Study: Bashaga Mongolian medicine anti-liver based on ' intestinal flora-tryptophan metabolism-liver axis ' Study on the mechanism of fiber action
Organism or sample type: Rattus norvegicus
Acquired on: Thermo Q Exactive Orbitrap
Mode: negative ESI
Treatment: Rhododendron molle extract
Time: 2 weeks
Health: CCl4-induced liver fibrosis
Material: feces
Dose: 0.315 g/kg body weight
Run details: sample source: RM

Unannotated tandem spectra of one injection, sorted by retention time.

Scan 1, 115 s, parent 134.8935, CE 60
52.7702 72
63.4320 83
72.8424 78
73.2756 76
75.5754 88
78.7915 79
89.9238 82
92.3400 100
99.9244 92
133.3299 86

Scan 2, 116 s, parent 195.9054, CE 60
61.9869 20
103.9188 100

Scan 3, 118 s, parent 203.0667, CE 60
60.7817 37
96.4477 40
99.9241 100
127.8750 44
128.1149 35
133.5755 39

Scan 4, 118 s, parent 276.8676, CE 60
54.2481 85
65.1290 85
113.4478 90
118.1449 100
118.8361 92
130.8656 100

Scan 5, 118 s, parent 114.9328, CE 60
80.0811 8
97.9299 100
99.9244 86
114.9328 12

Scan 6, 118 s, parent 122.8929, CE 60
69.2132 62
70.5124 66
87.9237 100
116.6109 71

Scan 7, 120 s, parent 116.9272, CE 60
99.9243 100
100.9244 10
116.9271 16

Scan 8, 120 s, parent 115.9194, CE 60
97.9296 2
99.9243 100

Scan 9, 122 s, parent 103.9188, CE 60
55.9299 3
58.9575 4
58.9617 3
83.0741 3
87.9238 56
103.9188 100

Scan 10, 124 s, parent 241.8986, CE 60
61.9869 20
103.9188 100

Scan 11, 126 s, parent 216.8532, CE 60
61.9869 94
65.9619 3
99.9243 56
100.9242 4
117.8388 3
123.8931 4
124.8899 100

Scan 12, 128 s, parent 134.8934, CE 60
54.6840 74
92.3404 100
105.6780 85

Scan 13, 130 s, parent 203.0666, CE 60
50.6002 43
51.2054 46
68.1839 46
99.9242 100
106.8268 56

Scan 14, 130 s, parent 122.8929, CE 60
51.4243 45
73.2315 53
73.8769 48
85.7531 47
87.9238 81
92.3410 100
92.3462 57
97.0894 56
98.4951 65

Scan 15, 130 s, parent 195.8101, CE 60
61.9869 20
103.9188 100

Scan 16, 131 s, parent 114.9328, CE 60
74.0231 19
79.0528 11
97.9298 100
99.9242 90
114.9327 28

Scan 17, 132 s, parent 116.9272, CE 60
99.9244 100
100.9246 9
116.9272 15

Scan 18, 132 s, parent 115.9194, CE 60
99.9243 100

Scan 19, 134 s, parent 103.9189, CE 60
64.2197 5
69.2344 5
79.4619 5
81.2646 5
81.4922 6
87.9238 76
92.3402 9
92.3453 7
93.5332 5
96.6637 6
103.9186 100

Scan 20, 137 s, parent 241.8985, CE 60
61.9869 20
103.9188 100

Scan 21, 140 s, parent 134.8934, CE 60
50.3508 50
64.5469 49
71.2860 58
81.5545 53
92.3402 100
92.3456 88
107.3107 58
116.6345 55

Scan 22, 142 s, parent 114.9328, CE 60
54.9532 5
65.9528 3
97.9298 95
99.9243 100
114.9326 30

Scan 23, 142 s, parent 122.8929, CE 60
61.1858 50
74.5508 46
80.1112 45
85.4204 49
87.9237 100
95.5624 53

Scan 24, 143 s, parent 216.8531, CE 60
61.9869 91
87.9236 3
99.9242 32
119.9961 2
122.8928 5
124.8898 100
145.9134 2

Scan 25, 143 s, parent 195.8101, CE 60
61.9869 20
103.9188 100

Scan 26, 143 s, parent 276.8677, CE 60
53.5833 38
73.6691 60
92.3408 100
110.2447 52
163.5152 53
167.6835 46
178.6975 51
244.3485 51

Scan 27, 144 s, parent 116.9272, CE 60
99.9243 100
100.9244 9
116.9271 18

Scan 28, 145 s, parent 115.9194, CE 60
99.9243 100
115.9194 2

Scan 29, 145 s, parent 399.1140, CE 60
55.0173 20
58.0044 7
59.0123 40
69.0326 5
71.0122 22
75.0073 100
85.0279 11
188.8581 5
227.0377 4
285.7114 4

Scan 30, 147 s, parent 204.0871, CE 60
50.9260 37
58.0283 44
59.0122 76
79.9559 100
80.9635 68
99.9239 53

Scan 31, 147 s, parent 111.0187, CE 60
53.6671 35
56.6888 39
68.0082 39
90.3138 47
92.3438 100
105.3765 40
111.0182 72

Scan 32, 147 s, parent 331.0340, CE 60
79.9557 15
96.9586 100
102.8503 7
105.0972 7
204.7970 7
239.0994 6

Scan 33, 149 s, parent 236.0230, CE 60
79.9558 54
80.9636 100
87.9235 17
102.9472 16
136.1011 9

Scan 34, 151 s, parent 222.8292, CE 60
61.9867 100
67.9405 15
102.9313 32
125.0084 18

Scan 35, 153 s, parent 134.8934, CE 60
54.3002 19
57.8147 23
67.6405 20
107.0352 100
112.1741 22
130.2860 25

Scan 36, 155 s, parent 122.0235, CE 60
52.7407 75
79.3062 79
80.1398 76
83.9329 100
117.1695 82

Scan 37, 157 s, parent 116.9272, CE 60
99.9243 100
100.9244 10
116.9272 15

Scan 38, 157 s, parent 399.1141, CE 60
55.0173 29
59.0124 24
71.9194 21
75.0074 100
94.8880 26
289.7244 24

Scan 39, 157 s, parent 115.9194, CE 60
99.9243 100

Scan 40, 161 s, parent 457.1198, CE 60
59.0123 10
75.0072 100
125.0028 10
265.9887 10

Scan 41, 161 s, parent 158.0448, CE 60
50.3957 9
67.7461 8
82.0282 73
96.0439 100
101.2570 10
128.0338 15

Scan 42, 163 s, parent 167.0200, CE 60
69.0080 57
79.9558 100
80.9636 11
86.9135 8
96.0186 13
124.0139 17
157.9191 7

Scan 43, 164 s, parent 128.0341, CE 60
53.8014 88
56.7938 90
58.3099 93
63.6403 97
66.0384 97
66.5593 92
82.9564 95
82.9613 97
92.3411 100

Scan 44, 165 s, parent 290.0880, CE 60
55.0312 6
61.9870 8
71.0122 16
79.9561 56
80.9637 100
90.0736 7
91.1204 8
128.0348 27

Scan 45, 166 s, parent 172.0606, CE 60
57.0328 9
68.0309 8
84.0440 100
99.9244 24
158.9085 9
159.9659 10

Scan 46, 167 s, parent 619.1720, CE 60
75.0072 100
146.8723 42
195.1929 48
402.4129 48

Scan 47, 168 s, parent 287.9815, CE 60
54.9839 13
79.9559 35
80.9634 18
82.9917 17
98.0595 100
99.9236 21

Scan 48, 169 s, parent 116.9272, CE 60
73.0279 2
99.9243 100
100.9244 10
116.9271 16

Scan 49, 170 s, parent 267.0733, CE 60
69.9208 11
79.9558 66
80.9636 66
108.0185 100
108.0436 16
151.0252 18
180.1452 13
182.1404 15

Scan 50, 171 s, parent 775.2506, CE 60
59.0119 48
79.9558 53
80.0647 56
85.0279 56
85.9431 59
89.0230 100
335.6838 64
453.2891 65
524.9640 62
539.2118 67
550.8046 59

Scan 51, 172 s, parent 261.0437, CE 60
79.9559 100
80.9637 21
99.9244 4
121.0028 3

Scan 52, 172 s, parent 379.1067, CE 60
61.9869 38
79.9558 100
80.9636 23
99.9244 10
112.8610 9
198.0600 12
199.0586 10

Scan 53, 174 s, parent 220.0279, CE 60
79.9558 32
80.9636 100
118.0237 4
119.8464 3

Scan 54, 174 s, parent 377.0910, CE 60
61.9867 3
77.0776 3
79.9557 19
80.9637 100
115.1010 3
276.0126 3

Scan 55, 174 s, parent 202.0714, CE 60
59.0123 50
79.9559 100
109.9205 57
187.2352 56
188.8279 45

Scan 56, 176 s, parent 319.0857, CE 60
61.9868 6
79.9559 39
80.9637 100
91.9292 3
106.9786 4
115.8744 3
122.0362 5
126.1424 3
209.0796 4
308.1006 3

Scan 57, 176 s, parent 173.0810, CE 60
51.5869 19
54.1755 21
56.1693 21
56.2778 26
57.0329 100
60.5187 21
92.3399 27
99.9242 41

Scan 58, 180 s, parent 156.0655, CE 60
61.9868 65
75.7943 66
81.5914 60
92.3418 100
105.6820 58
124.7726 59
141.1263 59

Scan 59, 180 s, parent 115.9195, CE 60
97.9299 3
99.9243 100

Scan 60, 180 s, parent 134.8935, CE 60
65.0129 41
66.0082 20
92.0237 100
122.8774 20
